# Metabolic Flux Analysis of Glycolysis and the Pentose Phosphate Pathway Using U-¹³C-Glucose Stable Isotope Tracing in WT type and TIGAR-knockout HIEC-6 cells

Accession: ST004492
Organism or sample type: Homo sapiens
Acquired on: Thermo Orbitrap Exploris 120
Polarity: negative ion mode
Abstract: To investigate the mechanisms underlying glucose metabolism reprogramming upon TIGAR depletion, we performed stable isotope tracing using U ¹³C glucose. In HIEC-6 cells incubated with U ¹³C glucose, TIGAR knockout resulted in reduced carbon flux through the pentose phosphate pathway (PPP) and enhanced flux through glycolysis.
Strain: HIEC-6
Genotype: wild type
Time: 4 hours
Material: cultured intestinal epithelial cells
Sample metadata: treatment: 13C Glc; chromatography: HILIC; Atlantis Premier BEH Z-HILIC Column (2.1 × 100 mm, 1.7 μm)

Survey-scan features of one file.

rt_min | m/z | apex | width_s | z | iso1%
0.39 | 422.3275 | 5.5e5 | 2 | - | -
0.39 | 370.2784 | 4.5e5 | 3 | - | -
0.39 | 171.1027 | 4.4e5 | 3 | - | -
0.39 | 328.1836 | 3.9e5 | 2 | - | -
0.39 | 814.5601 | 3.5e5 | 3 | 1 | 61
0.39 | 762.5286 | 3.2e5 | 4 | - | -
0.39 | 373.0452 | 3.1e5 | 4 | - | -
0.39 | 187.0976 | 3.0e5 | 2 | - | -
0.39 | 697.3913 | 2.6e5 | 4 | - | -
0.39 | 628.4123 | 2.6e5 | 2 | - | -
0.39 | 794.5332 | 2.6e5 | 4 | - | -
0.39 | 397.2264 | 2.5e5 | 2 | - | -
0.39 | 746.5341 | 2.2e5 | 2 | - | -
0.39 | 323.2204 | 2.1e5 | 3 | - | -
0.39 | 351.2517 | 1.8e5 | 4 | - | -
0.39 | 812.5451 | 1.8e5 | 2 | - | -
0.39 | 379.1561 | 1.6e5 | 3 | - | -
0.39 | 153.8686 | 1.5e5 | 3 | - | -
0.39 | 668.4563 | 1.4e5 | 3 | - | -
0.39 | 338.2394 | 1.6e6 | 2 | - | -
0.39 | 533.4551 | 9.1e5 | 2 | 1 | 48
0.39 | 193.0870 | 6.2e5 | 2 | - | -
0.39 | 820.5981 | 5.5e5 | 3 | - | -
0.39 | 748.5284 | 5.5e5 | 3 | 1 | 55
0.39 | 149.0608 | 5.3e5 | 4 | - | -
0.39 | 804.5758 | 4.5e5 | 4 | 1 | 65
0.39 | 431.1946 | 4.3e5 | 3 | - | -
0.39 | 355.1582 | 4.3e5 | 4 | - | -
0.39 | 843.5935 | 4.2e5 | 4 | - | -
0.39 | 393.1716 | 4.0e5 | 3 | - | -
0.39 | 152.0354 | 4.0e5 | 1 | - | -
0.39 | 748.5495 | 3.7e5 | 3 | 1 | 44
0.39 | 764.5445 | 3.5e5 | 3 | 1 | 43
0.39 | 323.1687 | 3.1e5 | 3 | - | -
0.39 | 433.3324 | 2.9e5 | 5 | - | -
0.39 | 531.4394 | 2.7e5 | 2 | - | -
0.39 | 776.5447 | 2.6e5 | 2 | - | -
0.39 | 788.5234 | 2.2e5 | 3 | - | -
0.39 | 312.2543 | 2.1e5 | 2 | - | -
0.39 | 209.1183 | 1.9e5 | 2 | - | -
0.39 | 113.0608 | 1.5e5 | 4 | - | -
0.40 | 722.5341 | 9.2e5 | 4 | 1 | 40
0.40 | 239.2017 | 8.8e5 | 2 | 1 | 18
0.40 | 342.2471 | 7.7e5 | 3 | 1 | 27
0.40 | 788.5448 | 6.1e5 | 4 | 1 | 41
0.40 | 299.0265 | 5.6e5 | 2 | - | -
0.40 | 722.5129 | 5.3e5 | 3 | 1 | 35
0.40 | 149.0096 | 4.9e5 | 1 | - | -
0.40 | 768.5180 | 4.3e5 | 3 | 1 | 64
0.40 | 354.2472 | 3.9e5 | 2 | - | -
0.40 | 720.5183 | 3.3e5 | 4 | - | -
0.40 | 317.2124 | 3.2e5 | 4 | - | -
0.40 | 309.1530 | 3.2e5 | 3 | - | -
0.40 | 802.5597 | 2.2e5 | 2 | - | -
0.40 | 283.1552 | 2.1e5 | 2 | - | -
0.40 | 461.2940 | 2.1e5 | 5 | - | -
0.40 | 408.1483 | 2.1e5 | 3 | - | -
0.40 | 747.5161 | 2.0e5 | 2 | - | -
0.40 | 343.2279 | 2.0e5 | 3 | - | -
0.40 | 345.2435 | 1.9e5 | 3 | - | -
0.40 | 155.0715 | 1.9e5 | 2 | - | -
0.40 | 336.2235 | 1.6e5 | 1 | - | -
0.40 | 382.1308 | 1.5e5 | 2 | - | -
0.40 | 770.5342 | 1.2e6 | 4 | 1 | 52
0.40 | 365.1394 | 1.0e6 | 2 | 1 | 24
0.40 | 165.0409 | 8.9e5 | 1 | - | -
0.40 | 309.2047 | 8.5e5 | 2 | 1 | 19
0.40 | 690.4503 | 5.7e5 | 3 | 1 | 43
0.40 | 251.2016 | 5.2e5 | 3 | - | -
0.40 | 319.2279 | 4.6e5 | 4 | - | -
0.40 | 357.1496 | 3.9e5 | 3 | - | -
0.40 | 419.2392 | 3.2e5 | 4 | - | -
0.40 | 445.1869 | 3.2e5 | 2 | - | -
0.40 | 824.5807 | 2.2e5 | 3 | - | -
0.40 | 257.1394 | 2.1e5 | 1 | - | -
0.40 | 321.2199 | 2.1e5 | 3 | - | -
0.40 | 720.4978 | 2.0e5 | 3 | - | -
0.40 | 119.0170 | 1.6e5 | 2 | - | -
0.41 | 295.2280 | 1.2e6 | 3 | - | -
0.41 | 299.2592 | 9.4e5 | 4 | 1 | 29
0.41 | 283.1105 | 5.6e5 | 2 | - | -
0.41 | 249.1861 | 3.6e5 | 3 | - | -
0.41 | 323.2340 | 3.1e5 | 2 | - | -
0.41 | 328.2314 | 2.8e5 | 3 | - | -
0.41 | 765.5266 | 1.5e5 | 3 | - | -
0.41 | 225.1860 | 1.4e6 | 3 | 1 | 18
0.41 | 734.4608 | 1.7e5 | 2 | - | -
0.42 | 160.9355 | 1.6e6 | 7 | - | -
0.42 | 239.1289 | 1.5e6 | 2 | 1 | 15
0.42 | 114.9341 | 6.9e5 | 16 | - | -
0.42 | 283.1373 | 3.1e5 | 2 | - | -
0.42 | 295.1374 | 2.4e5 | 2 | - | -
0.42 | 169.0870 | 2.1e5 | 1 | - | -
0.42 | 556.2682 | 2.0e5 | 2 | - | -
0.42 | 321.2436 | 1.4e5 | 2 | - | -
0.42 | 144.0455 | 4.8e5 | 1 | - | -
0.42 | 664.4349 | 3.9e5 | 4 | - | -
0.42 | 237.1860 | 3.8e5 | 3 | - | -
0.42 | 293.2123 | 3.7e5 | 4 | - | -
0.42 | 708.4455 | 3.1e5 | 4 | - | -
